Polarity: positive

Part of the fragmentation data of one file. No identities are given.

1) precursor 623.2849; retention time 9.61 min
{448.1884 ... 100%; 563.2626 ... 84%; 477.2248 ... 59%; 447.1818 ... 52%; 564.2668 ... 40%; 449.1896 ... 39%; 593.2377 ... 37%; 433.1663 ... 26%; 594.2441 ... 25%; 623.2845 ... 22%; 478.2288 ... 21%; 446.1758 ... 20%; 419.1921 ... 19%; 420.1919 ... 19%; 462.2018 ... 17%; 534.2241 ... 16%; 405.1772 ... 15%; 475.2129 ... 14%; 476.2081 ... 11%; 535.2300 ... 10%; 434.1778 ... 10%; 421.1993 ... 10%}

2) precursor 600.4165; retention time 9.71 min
{600.4165 ... 100%; 583.4142 ... 23%}

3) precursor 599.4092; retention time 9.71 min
{599.4094 ... 100%; 583.4150 ... 96%; 144.9832 ... 79%; 279.0941 ... 76%; 103.9565 ... 68%; 584.4165 ... 46%; 382.3171 ... 42%; 139.9882 ... 40%; 430.3799 ... 38%; 146.9810 ... 37%; 105.9545 ... 34%; 565.4045 ... 31%; 359.2407 ... 30%; 98.9620 ... 29%; 115.9650 ... 28%; 181.1230 ... 28%; 354.2842 ... 26%; 100.0764 ... 25%; 256.2643 ... 23%; 429.3727 ... 22%; 143.9596 ... 22%; 338.3421 ... 20%}

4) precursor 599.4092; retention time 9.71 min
{171.1145 ... 100%; 107.0896 ... 86%; 121.1013 ... 82%; 159.1197 ... 80%; 93.0716 ... 75%; 145.1026 ... 75%; 197.1384 ... 73%; 167.1106 ... 73%; 147.1195 ... 71%; 169.1008 ... 64%; 173.1348 ... 64%; 109.1034 ... 59%; 133.1036 ... 59%; 157.1047 ... 58%; 83.0839 ... 54%; 81.0688 ... 53%; 69.0714 ... 50%; 133.0853 ... 49%; 143.0818 ... 47%; 158.1120 ... 44%; 195.1340 ... 43%; 111.0807 ... 42%}

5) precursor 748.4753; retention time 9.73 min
{748.4753 ... 100%; 611.4664 ... 66%; 612.4698 ... 31%}

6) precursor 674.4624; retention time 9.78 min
{674.4624 ... 100%}

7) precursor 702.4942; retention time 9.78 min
{679.4180 ... 100%; 674.4624 ... 93%; 702.4942 ... 47%; 675.4650 ... 46%}

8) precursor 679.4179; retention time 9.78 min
{679.4184 ... 100%; 184.0700 ... 3%; 219.1735 ... 3%; 130.0874 ... 2%; 401.2347 ... 1%; 301.1786 ... 1%; 333.1458 ... 1%; 220.1761 ... 1%; 203.1417 ... 1%; 325.2646 ... 1%; 262.2487 ... 1%; 323.1749 ... 1%; 259.1667 ... 1%; 529.4517 ... 1%; 304.1963 ... 1%}

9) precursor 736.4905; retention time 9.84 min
{736.4905 ... 100%}

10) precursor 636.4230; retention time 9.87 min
{636.4230 ... 100%}

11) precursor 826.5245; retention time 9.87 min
{826.5245 ... 100%}

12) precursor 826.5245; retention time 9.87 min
{184.0734 ... 100%; 826.5226 ... 21%; 86.0975 ... 12%; 185.0769 ... 5%; 124.9990 ... 4%; 186.0814 ... 2%; 60.0826 ... 1%; 98.9851 ... 1%}
